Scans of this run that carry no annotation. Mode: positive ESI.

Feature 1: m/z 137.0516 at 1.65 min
strong (>30%): 97.994 106.999 116.004
medium (5-30%): 89.981 94.940 96.021 98.974 98.988 107.028 109.013 115.022 117.899 118.001 120.037 125.015 126.008 127.011 133.001 134.918 134.974 135.056
weak (<5%): 116.965

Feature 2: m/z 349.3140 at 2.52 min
strong (>30%): 107.964 163.032 184.980 235.095 237.993 246.994 250.916 273.944 275.063 284.848 285.069 289.914 305.062 308.900 308.977 322.397 327.055 331.120 332.055 346.232 347.191

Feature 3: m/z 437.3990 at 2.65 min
strong (>30%): 180.991 193.086 196.957 198.109 239.078 239.100 240.119 241.104 261.110 271.052 280.236 281.159 287.919 289.105 300.916 315.055 317.064 352.189 357.064 377.077 434.891 435.170

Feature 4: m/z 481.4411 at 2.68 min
strong (>30%): 107.045 179.027 191.046 197.024 238.080 239.126 241.105 261.844 264.122 268.118 287.147 314.018 365.122 376.112 377.920 391.136 421.089 435.282
medium (5-30%): 311.017 318.136 320.066 385.048

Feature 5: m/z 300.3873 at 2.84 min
strong (>30%): 116.053 140.139 142.093 153.092 205.078 213.093 215.054 222.117 241.103 257.068 257.247 257.962 262.196 263.057 264.088 275.977 276.983 277.973 281.184 285.979 291.759 298.178

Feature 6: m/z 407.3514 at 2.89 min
strong (>30%): 241.103 359.181 405.185
medium (5-30%): 116.058 147.043 149.054 153.050 190.097 191.064 203.091 234.052 234.073 245.099 246.146 251.107 331.146 342.185 355.192 360.187 361.162 373.201 389.193

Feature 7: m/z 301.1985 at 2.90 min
strong (>30%): 105.974 141.065 155.022 161.103 164.082 181.020 197.115 201.162 205.101 207.060 207.143 209.117 211.057 216.023 222.022 233.091 252.162 277.985 281.075 285.972 299.116 299.201

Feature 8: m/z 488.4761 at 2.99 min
strong (>30%): 151.041 178.999 203.034 219.102 241.105 252.133 255.119 307.060 323.137 334.321 365.113 413.261 434.269 470.282 486.248
medium (5-30%): 149.060 156.109 179.103 201.127 257.119 283.073 455.475

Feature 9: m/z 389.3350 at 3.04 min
strong (>30%): 387.176
medium (5-30%): 143.083 154.076 177.087 181.102 189.125 219.102 233.115 245.109 283.152 289.138 291.161 301.140 303.120 311.113 327.191 333.080 338.089 343.152 344.148 355.186 373.198

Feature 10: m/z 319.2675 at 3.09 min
strong (>30%): 128.055 130.158 162.972 163.112 165.055 207.097 215.103 230.150 235.060 238.044 240.994 241.104 245.113 249.077 259.161 273.200 297.103 303.159
medium (5-30%): 147.118 169.103 197.135 198.139

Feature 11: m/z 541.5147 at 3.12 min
strong (>30%): 349.194 352.175 447.303 448.315 477.316
medium (5-30%): 169.025 213.125 263.125 264.127 333.113 347.177 347.226 349.116 351.215 383.241 385.249 401.118 433.291 478.322 500.710 522.419 539.157

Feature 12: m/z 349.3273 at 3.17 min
strong (>30%): 192.137
medium (5-30%): 107.084 151.073 159.078 165.050 177.139 181.086 185.131 193.138 207.107 215.103 229.124 253.158 257.159 275.173 291.147 315.191 329.175 331.190 332.199 347.089 347.177

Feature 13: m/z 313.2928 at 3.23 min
strong (>30%): 158.152 214.118
medium (5-30%): 102.089 104.943 119.084 135.084 139.013 159.152 169.096 171.115 174.080 179.080 182.134 207.079 209.233 211.061 211.099 238.962 246.079 259.181 302.122 311.159

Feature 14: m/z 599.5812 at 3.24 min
strong (>30%): 214.117 215.125 505.346 535.359
medium (5-30%): 159.113 229.066 231.067 243.086 266.186 273.064 299.100 317.174 363.151 411.225 440.203 492.316 493.374 537.370 567.114 568.062 578.769 582.250

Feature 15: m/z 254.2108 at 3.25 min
strong (>30%): 214.119
medium (5-30%): 158.154 203.124 215.123
weak (<5%): 69.999 107.052 140.038 152.101 156.070 159.120 165.071 166.070 194.105 202.109 205.125 209.094 212.077 219.115 225.077 225.140 229.122 239.029

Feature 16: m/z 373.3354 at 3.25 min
strong (>30%): 214.119
medium (5-30%): 180.134 215.122 232.130 233.132
weak (<5%): 216.127 371.182

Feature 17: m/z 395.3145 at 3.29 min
strong (>30%): 141.105 197.058 203.110 203.155 206.115 214.119 242.113 248.097 248.173 273.120 289.218 317.209 393.148 393.224
medium (5-30%): 176.081 187.079 205.131 207.158 215.108 287.903 330.162 337.129

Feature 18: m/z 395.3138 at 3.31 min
strong (>30%): 47.064 118.001 135.117 147.086 160.071 160.124 214.119 226.092 235.139 237.108 240.997 249.143 279.874 316.089 316.117 325.221 366.242 376.249 393.119 393.156 393.201 393.224

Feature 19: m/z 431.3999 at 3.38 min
strong (>30%): 102.075 105.070 107.080 166.096 172.119 173.089 179.086 179.110 183.116 193.083 203.062 226.080 232.070 238.132 241.106 246.121 254.993 296.098 301.156 331.193 429.247 429.334

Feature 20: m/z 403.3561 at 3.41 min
strong (>30%): 214.119
medium (5-30%): 161.092 165.016 215.125 279.084 345.131 345.175 387.176 401.193 401.233
weak (<5%): 117.074 120.146 139.110 194.117 203.950 207.082 211.130 229.124 263.034 308.077 324.055 400.197

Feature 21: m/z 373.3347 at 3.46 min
strong (>30%): 371.183
medium (5-30%): 151.035 179.065 191.067 192.073 214.120 229.119 232.101 246.118 267.137 269.148 270.154 287.125 287.195 288.126 294.081 297.141 317.164 327.156 329.169 337.176 355.186

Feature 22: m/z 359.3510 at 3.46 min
strong (>30%): 105.074 313.106 328.260 341.209 343.225 357.203
medium (5-30%): 116.055 135.066 137.094 163.073 173.048 173.132 187.115 212.997 241.087 242.107 261.150 284.158 284.920 287.084 320.152 340.765

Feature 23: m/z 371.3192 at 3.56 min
strong (>30%): 267.133
medium (5-30%): 151.035 157.094 188.075 191.063 205.083 206.089 214.116 229.148 231.100 239.139 246.119 247.096 257.110 268.135 287.125 297.139 325.136 326.142 353.170 355.182 369.179

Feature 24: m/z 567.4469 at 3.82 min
strong (>30%): 163.008 185.009 192.138 268.958 281.173 284.297 287.162 288.164 303.119 355.036 369.151 390.171 391.174 418.182 438.176
medium (5-30%): 183.033 217.151 267.111 350.126 370.161 443.058 513.266

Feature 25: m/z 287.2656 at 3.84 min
strong (>30%): 131.088 133.101 147.082 147.120 151.010 164.074 164.896 165.024 171.080 173.056 173.174 183.092 183.119 208.058 211.085 211.157 213.166 235.061 243.168 255.090 269.187 279.113

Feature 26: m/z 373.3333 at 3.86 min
strong (>30%): 129.071 139.033 140.115 143.074 144.088 157.103 166.109 172.128 175.070 183.111 190.045 191.135 203.974 206.094 271.090 273.108 287.210 295.237 297.182 303.136 336.106 371.334

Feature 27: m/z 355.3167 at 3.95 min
strong (>30%): 103.074 110.104 117.065 119.050 131.973 163.135 175.133 178.076 182.097 197.098 198.130 209.815 213.989 221.117 225.032 228.069 245.127 285.109 290.245 308.183 312.104 353.194

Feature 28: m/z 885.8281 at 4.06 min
strong (>30%): 303.125 321.136 339.147
medium (5-30%): 151.006 169.015 187.027 211.062 227.055 285.112 304.128 305.135 311.073 322.139 361.764 433.191 434.213 453.221 567.307 586.320 603.316 604.324 605.341

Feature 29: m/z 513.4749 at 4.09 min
strong (>30%): 239.116 477.310
medium (5-30%): 61.015 128.062 203.102 222.093 223.098 237.103 240.103 258.067 260.060 276.086 321.128 340.160 349.054 429.199 444.533 448.199 455.211 475.132 478.322 506.735

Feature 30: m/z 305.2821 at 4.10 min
strong (>30%): 165.051
medium (5-30%): 107.047 164.079 187.107 205.082 205.111 206.127 217.077 245.116 246.116 264.193 303.154
weak (<5%): 121.100 145.102 165.082 166.054 167.057 204.113 246.183 247.127 286.176 303.110

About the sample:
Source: Cyanobacteria
Acquired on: maXis
Preparation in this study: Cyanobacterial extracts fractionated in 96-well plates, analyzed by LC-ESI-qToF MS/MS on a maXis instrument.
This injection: method: LC-ESI-qToF MS/MS, maXis
Project: Cyanobacteria
Accession: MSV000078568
